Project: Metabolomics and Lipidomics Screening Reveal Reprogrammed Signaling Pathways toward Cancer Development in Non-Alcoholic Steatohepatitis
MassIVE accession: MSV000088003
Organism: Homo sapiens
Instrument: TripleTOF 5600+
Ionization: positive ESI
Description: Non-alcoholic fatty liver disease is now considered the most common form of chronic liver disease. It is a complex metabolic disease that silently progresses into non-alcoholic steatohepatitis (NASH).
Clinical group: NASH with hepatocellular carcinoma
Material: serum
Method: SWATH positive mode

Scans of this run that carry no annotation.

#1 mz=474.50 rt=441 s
Major, > 10 %	472.2799,469.2021,463.2935,459.1275,455.2475,445.2761,445.1253,429.0947,422.0385,341.0225

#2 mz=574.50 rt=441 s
Major, > 10 %	556.0524,555.0543,397.0465,396.0426,325.0578,324.0586,303.0737,288.1029,287.1001,167.0265

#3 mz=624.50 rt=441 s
Major, > 10 %	622.3014,617.3729,616.3632,613.2454,612.3083,611.1774,610.1841,608.3152,455.9819,355.0712

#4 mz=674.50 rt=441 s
Major, > 10 %	672.3326,670.3374,667.3279,666.3215,656.3646,654.3479,653.3488,652.3445,473.2622,459.2861

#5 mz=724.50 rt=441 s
Major, > 10 %	721.3830,709.4305,703.3131,701.3234,697.4326,683.4141,642.3871,450.0558,406.0621,341.0367

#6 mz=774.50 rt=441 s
Major, > 10 %	769.4207,768.4352,767.4315,766.4144,765.4048,753.4113,750.4315,727.4411,488.0150,341.0286

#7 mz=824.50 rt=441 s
Major, > 10 %	822.4962,819.3431,818.4489,805.3649,803.3320,760.4471,652.9385,611.1519,341.0286,325.0537

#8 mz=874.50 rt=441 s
Major, > 10 %	864.7346,864.4904,864.0952,861.4993,860.7592,860.4905,853.5496,852.5052,838.5136,341.0341

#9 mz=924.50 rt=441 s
Major, > 10 %	915.0999,914.5731,911.3524,910.4814,908.4635,907.4598,907.0946,906.4818,905.4943,341.0292

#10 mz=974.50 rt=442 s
Major, > 10 %	971.5851,965.9789,964.5942,964.4973,963.4995,962.5429,961.5450,954.5537,636.9783,341.0304

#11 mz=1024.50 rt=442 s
Major, > 10 %	1019.5834,1014.9441,1012.9382,1012.2064,1009.9146,1008.9636,1001.3968,342.0363,341.0327,325.0600

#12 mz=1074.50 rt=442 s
Major, > 10 %	1072.6694,1072.5553,1072.4382,1070.4967,1067.0203,1065.3463,1062.3293,1059.3855,1053.6051,341.0316

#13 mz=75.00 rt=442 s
Major, > 10 %	69.0450,61.0409,59.0504,53.0025
Minor, ≤ 10 %	72.0815,70.0637,65.0387,63.0247,60.0458,55.0548

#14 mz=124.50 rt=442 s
Major, > 10 %	121.0276,118.0840,91.0527,84.0421,73.0639,70.0640,65.0373,59.0710,59.0485,58.0639

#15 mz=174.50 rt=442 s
Major, > 10 %	163.0421,162.1129,151.1047,149.0235,138.0662,135.1017,135.0455,120.0808,110.0693,105.0325

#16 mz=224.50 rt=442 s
Major, > 10 %	220.1840,217.1091,205.1582,188.0712,187.0986,177.0557,159.0674,149.0217,91.0545,85.0296

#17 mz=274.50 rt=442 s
Major, > 10 %	265.1171,149.0231,136.0748,130.0492,91.0538,84.0438
Minor, ≤ 10 %	248.0910,147.0749,131.0521,129.0642

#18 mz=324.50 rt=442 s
Major, > 10 %	318.1870,309.0785,306.1234,305.0692,304.0745,303.0715,288.1102,265.1141,130.0493
Minor, ≤ 10 %	301.1361

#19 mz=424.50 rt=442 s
Major, > 10 %	421.1706,416.2151,411.1977,410.1898,409.1853,407.1913,402.2355,399.1890,385.2095,103.0401

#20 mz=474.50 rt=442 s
Major, > 10 %	472.2782,469.2108,463.2913,459.1251,455.2501,445.2729,445.1227,429.0878,422.0381,341.0213

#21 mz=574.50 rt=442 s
Major, > 10 %	557.0500,556.0583,555.0519,397.0452,396.0429,324.0580,303.0730,287.0997,277.0350,167.0264

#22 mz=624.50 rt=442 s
Major, > 10 %	622.3033,616.3708,613.2388,612.3160,612.1825,611.1859,610.1844,608.3100,455.9802,341.0280

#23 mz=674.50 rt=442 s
Major, > 10 %	672.3307,670.3521,666.3181,657.2967,656.3500,655.3397,654.3417,653.3427,652.3414,459.2793

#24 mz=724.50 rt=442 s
Major, > 10 %	710.4388,709.4338,701.2905,683.4151,642.3861,624.3628,472.0367,450.0519,406.0585,341.0312

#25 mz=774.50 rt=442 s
Major, > 10 %	769.4454,768.4281,768.3820,767.4241,766.4099,765.4028,755.4059,751.4159,488.0012,341.0282

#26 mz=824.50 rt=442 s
Major, > 10 %	821.4994,819.3589,818.4074,817.3401,809.4344,802.4291,801.3892,743.3966,341.0316,325.0527

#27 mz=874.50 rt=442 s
Major, > 10 %	862.7419,862.5212,861.4895,861.2900,860.4800,852.7703,852.4946,838.5031,636.9801,341.0289

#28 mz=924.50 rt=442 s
Major, > 10 %	922.4385,910.4730,908.4449,905.4911,900.4015,652.9519,637.9797,636.9745,488.0121,341.0309

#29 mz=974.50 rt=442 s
Major, > 10 %	972.5709,971.5774,971.4222,965.4248,964.4834,963.5200,961.5491,955.4005,921.4467,341.0327

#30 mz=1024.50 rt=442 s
Major, > 10 %	1019.5089,1018.5469,1012.5337,1007.5184,1006.5640,1005.5866,1004.5245,1003.5514,593.0269,341.0311

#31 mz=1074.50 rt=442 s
Major, > 10 %	1070.5585,1066.0278,1060.6958,1060.5398,1058.5294,1057.9148,1055.8540,1053.5531,1051.3678,341.0279

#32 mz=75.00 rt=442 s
Major, > 10 %	69.0448,61.0381,59.0488
Minor, ≤ 10 %	72.0777,72.0441,70.0653,60.0805,60.0476,53.0363,53.0005

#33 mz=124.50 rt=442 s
Major, > 10 %	118.0879,91.0551,84.0445,77.0395,72.0820,65.0388,59.0730,59.0491,58.0658,56.0498

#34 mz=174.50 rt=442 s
Major, > 10 %	163.0391,162.1123,149.0226,139.0675,138.0647,135.0456,120.0803,110.0704,105.0337,77.0386

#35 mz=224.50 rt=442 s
Major, > 10 %	220.1805,219.1754,205.1583,188.0704,187.0970,177.0570,159.0645,149.0220,130.0527,85.0287

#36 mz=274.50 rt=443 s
Major, > 10 %	265.1188,149.0238,147.0775,136.0766,130.0506,91.0543,84.0450
Minor, ≤ 10 %	248.0944,247.1094,129.0666

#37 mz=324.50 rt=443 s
Major, > 10 %	318.1945,309.0837,306.1264,305.0764,304.0811,303.0773,288.1161,265.1187,130.0513
Minor, ≤ 10 %	321.1331

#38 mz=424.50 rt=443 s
Major, > 10 %	421.1718,416.2157,411.1940,410.1901,409.1852,407.1909,402.2362,399.1911,385.2090,103.0398

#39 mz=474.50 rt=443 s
Major, > 10 %	472.2710,469.2023,463.2940,459.1216,455.2476,445.1206,429.0857,422.0336,341.0186,287.0988

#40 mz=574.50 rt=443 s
Major, > 10 %	557.0552,556.0554,555.0560,397.0515,396.0451,324.0613,303.0762,287.1021,277.0333,167.0276

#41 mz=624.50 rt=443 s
Major, > 10 %	622.3150,617.3800,616.3661,613.2470,612.3188,612.1883,611.1844,610.1830,608.3201,355.0698

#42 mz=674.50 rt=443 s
Major, > 10 %	672.3132,667.3306,666.3197,657.2925,656.3547,654.3350,653.3416,652.3432,459.2807,341.0255

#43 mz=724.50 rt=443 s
Major, > 10 %	717.2988,711.4235,711.2520,703.2674,701.2529,642.3875,624.3680,450.0478,406.0521,341.0340

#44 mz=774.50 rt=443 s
Major, > 10 %	768.4263,767.4316,766.4005,765.4036,758.2222,754.3801,753.3830,750.4276,727.4343,341.0328

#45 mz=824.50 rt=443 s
Major, > 10 %	816.4462,812.4498,812.3832,810.2469,807.3578,806.3727,805.3201,749.4300,577.0258,341.0309

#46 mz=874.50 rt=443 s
Major, > 10 %	866.4614,864.4482,862.4948,861.5024,860.4938,853.5104,839.5022,838.5171,836.4981,341.0341

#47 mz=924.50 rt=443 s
Major, > 10 %	921.4492,914.4839,910.4425,910.0705,909.4448,907.4523,906.4703,905.4886,636.9767,341.0288

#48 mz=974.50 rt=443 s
Major, > 10 %	972.5863,972.5523,966.0992,964.5477,963.4985,961.5381,959.4371,955.0495,341.0325,325.0522

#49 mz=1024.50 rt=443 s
Major, > 10 %	1019.5579,1015.5746,1014.2175,1011.4534,1011.0368,1007.5136,1005.5366,1003.5676,1002.5920,341.0255

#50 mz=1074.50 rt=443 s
Major, > 10 %	1070.8306,1070.4559,1065.5555,1061.7336,1060.1954,1059.5249,1058.0511,1053.1014,1050.4613,341.0272

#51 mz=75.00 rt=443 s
Major, > 10 %	69.0440,61.0343,59.0499
Minor, ≤ 10 %	65.0395,60.0801,60.0469,55.0544,53.0402,53.0028,51.0226

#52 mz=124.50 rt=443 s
Major, > 10 %	118.0865,91.0545,84.0442,79.0544,77.0390,72.0806,65.0387,59.0721,59.0496,58.0655

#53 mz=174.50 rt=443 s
Major, > 10 %	163.0418,162.1123,151.1078,149.0253,138.0676,135.0462,134.0970,120.0833,105.0337,77.0383

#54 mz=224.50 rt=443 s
Major, > 10 %	222.1119,205.1572,188.0696,187.0951,165.0534,149.0222,130.0502,129.0690,91.0524,85.0273

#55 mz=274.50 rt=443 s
Major, > 10 %	265.1223,248.0957,149.0242,147.0786,136.0772,131.0543,130.0509,129.0667,91.0548,84.0448

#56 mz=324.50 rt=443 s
Major, > 10 %	318.1935,309.0822,306.1217,305.0767,304.0781,303.0739,288.1128,265.1179,130.0479
Minor, ≤ 10 %	289.1136

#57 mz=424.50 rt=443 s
Major, > 10 %	421.1688,416.2122,411.2057,410.1911,409.1834,407.1915,402.2342,399.1870,385.2064,103.0386

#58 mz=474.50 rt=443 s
Major, > 10 %	472.2775,469.2039,463.2950,459.1263,456.2535,455.2513,445.1205,429.0909,422.0353,341.0211

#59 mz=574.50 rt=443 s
Major, > 10 %	556.0613,555.0549,397.0489,396.0453,325.0600,324.0618,303.0768,287.1029,277.0361,167.0282

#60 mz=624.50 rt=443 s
Major, > 10 %	622.3014,616.3719,613.2463,612.3189,612.1854,611.1851,610.1866,608.3263,455.9855,355.0721

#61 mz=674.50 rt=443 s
Major, > 10 %	672.3237,670.3309,666.3219,657.2783,656.3645,654.3391,653.3428,652.3378,459.2739,341.0269

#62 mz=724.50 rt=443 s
Major, > 10 %	721.3954,711.4333,710.3508,705.3908,642.3912,472.0348,466.0253,450.0521,406.0630,341.0316

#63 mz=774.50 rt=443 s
Major, > 10 %	769.4454,768.4343,767.4288,766.4109,765.4093,758.2332,755.3994,750.4285,743.4383,727.4479

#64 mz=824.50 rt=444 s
Major, > 10 %	817.3531,812.4337,809.4019,808.4932,807.3723,803.3467,802.8583,765.4109,636.9735,341.0341

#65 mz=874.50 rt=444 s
Major, > 10 %	867.5026,866.4580,865.4892,864.4827,862.4915,861.4765,860.4861,839.5332,838.4943,341.0281

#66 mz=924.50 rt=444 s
Major, > 10 %	922.0225,918.6866,917.0874,916.4044,909.5019,908.4772,907.5176,906.4811,636.9720,341.0280

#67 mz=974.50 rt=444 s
Major, > 10 %	972.5936,971.6351,971.5488,971.1466,965.5630,963.5192,961.5270,954.4171,954.0195,341.0262

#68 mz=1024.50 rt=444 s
Major, > 10 %	1019.5443,1018.5389,1015.1819,1014.5407,1008.3182,1006.5087,1005.8085,1005.5643,1003.5408,341.0371

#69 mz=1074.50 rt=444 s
Major, > 10 %	1072.0984,1072.0117,1064.5066,1064.0735,1059.1960,1058.0381,1055.7058,1055.4122,1051.5665,341.0318

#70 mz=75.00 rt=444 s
Major, > 10 %	70.0606,69.0443,61.0313,60.0446,59.0485,55.0539,53.0010
Minor, ≤ 10 %	65.0373,64.0000,51.0224

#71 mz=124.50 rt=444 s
Major, > 10 %	118.0866,105.0332,84.0451,77.0395,70.0667,65.0396,59.0716,59.0494,58.0654,51.0231

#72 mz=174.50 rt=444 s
Major, > 10 %	162.1115,149.0238,138.0660,120.0809,106.0356,105.0320,77.0368
Minor, ≤ 10 %	163.0386,133.0654,53.0373

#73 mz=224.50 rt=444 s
Major, > 10 %	220.1789,205.1562,188.0683,187.0928,159.0642,149.0229,130.0550,93.0690,91.0536,85.0271

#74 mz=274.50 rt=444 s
Major, > 10 %	265.1166,149.0236,147.0756,136.0751,130.0499,129.0658,91.0545,84.0446
Minor, ≤ 10 %	266.1223,131.0537

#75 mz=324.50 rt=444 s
Major, > 10 %	318.1913,309.0850,305.0746,304.0759,303.0764,288.1181,265.1181,130.0514
Minor, ≤ 10 %	314.1273,306.1289

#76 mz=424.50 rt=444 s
Major, > 10 %	421.1693,416.2166,411.2108,410.1897,409.1862,407.1900,402.2382,399.1890,385.2112,103.0401

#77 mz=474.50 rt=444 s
Major, > 10 %	472.2758,469.2100,459.1245,457.2536,456.2562,455.2500,429.0875,422.0354,341.0175,133.0845

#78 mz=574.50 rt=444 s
Major, > 10 %	556.0599,555.0580,397.0475,396.0462,325.0615,324.0611,303.0780,287.1023,277.0366,167.0278

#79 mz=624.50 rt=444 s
Major, > 10 %	616.3646,613.2509,612.3151,612.1777,611.1849,610.1870,608.3220,601.2621,355.0742,341.0306

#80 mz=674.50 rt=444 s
Major, > 10 %	670.3315,668.3374,666.3141,657.2964,656.3581,655.3247,654.3365,653.3378,652.3360,459.2801

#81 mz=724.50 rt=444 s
Major, > 10 %	721.3764,719.3127,715.3086,713.3555,705.3933,703.3264,643.3903,472.0256,450.0501,341.0247

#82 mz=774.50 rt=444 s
Major, > 10 %	768.4342,767.4290,766.4059,765.4089,758.2284,753.4180,751.4157,727.4508,488.0135,341.0309

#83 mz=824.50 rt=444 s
Major, > 10 %	810.4880,809.4199,808.4930,808.2028,807.4030,806.4173,805.3309,803.3666,341.0304,325.0610

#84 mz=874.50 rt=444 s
Major, > 10 %	864.4521,862.4875,861.4893,860.4823,855.5128,854.5137,852.4830,838.4978,636.9691,341.0294

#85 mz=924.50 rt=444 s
Major, > 10 %	922.0708,921.0699,920.5054,915.4935,909.4919,908.4602,907.4801,902.5299,636.9708,341.0268

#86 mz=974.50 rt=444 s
Major, > 10 %	972.5701,971.5622,965.5996,963.5151,961.5516,959.9648,959.3183,956.0034,636.9689,341.0301

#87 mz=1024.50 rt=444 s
Major, > 10 %	1022.5557,1019.5450,1018.5886,1012.5575,1007.5345,1006.9247,1006.5633,1005.5413,1003.5532,341.0307

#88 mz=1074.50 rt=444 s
Major, > 10 %	1071.6617,1070.9916,1065.5110,1064.0529,1059.5546,1058.5510,1058.0386,1057.5696,1056.4534,341.0333

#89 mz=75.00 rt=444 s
Major, > 10 %	69.0459,61.0392,60.0458,59.0521,53.0014
Minor, ≤ 10 %	72.0820,70.0658,60.0811,56.0487,53.0381

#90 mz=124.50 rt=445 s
Major, > 10 %	119.0890,118.0837,84.0420,77.0363,73.0622,59.0717,59.0482,58.0639,51.0222
Minor, ≤ 10 %	65.0370

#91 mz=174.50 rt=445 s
Major, > 10 %	169.0747,163.0410,162.1139,149.0242,138.0660,135.0456,120.0814,105.0320,77.0372
Minor, ≤ 10 %	53.0375

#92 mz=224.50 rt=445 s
Major, > 10 %	220.1752,219.1754,205.1591,188.0683,149.0229,146.0596,93.0686,91.0538,85.0282,69.0692

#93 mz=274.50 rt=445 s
Major, > 10 %	265.1175,248.0910,149.0229,147.0747,136.0746,130.0490,129.0643,91.0534,84.0438
Minor, ≤ 10 %	131.0513

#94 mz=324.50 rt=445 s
Major, > 10 %	314.1242,309.0830,306.1243,305.0734,304.0770,303.0747,288.1145,265.1175,130.0495
Minor, ≤ 10 %	205.0930

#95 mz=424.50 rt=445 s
Major, > 10 %	421.1698,416.2145,411.2066,410.1893,409.1845,407.1900,402.2364,399.1880,385.2111,384.0819

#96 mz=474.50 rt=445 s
Major, > 10 %	472.2782,459.1284,457.2553,456.2537,455.2513,445.1202,429.0896,341.0211,287.1048,133.0862

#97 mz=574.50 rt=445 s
Major, > 10 %	557.0476,556.0549,555.0520,397.0489,396.0433,324.0587,303.0741,287.1004,277.0306,167.0273

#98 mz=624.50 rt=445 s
Major, > 10 %	616.3670,615.2549,613.2399,612.3140,612.1851,611.1848,610.1834,608.3228,601.2631,355.0733

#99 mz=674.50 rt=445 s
Major, > 10 %	668.3406,667.3251,666.3176,657.2774,656.3572,654.3414,653.3528,652.3420,459.2827,341.0294

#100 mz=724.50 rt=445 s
Major, > 10 %	715.2766,713.3538,710.3648,709.4347,701.3045,642.3922,472.0327,450.0555,406.0576,341.0345
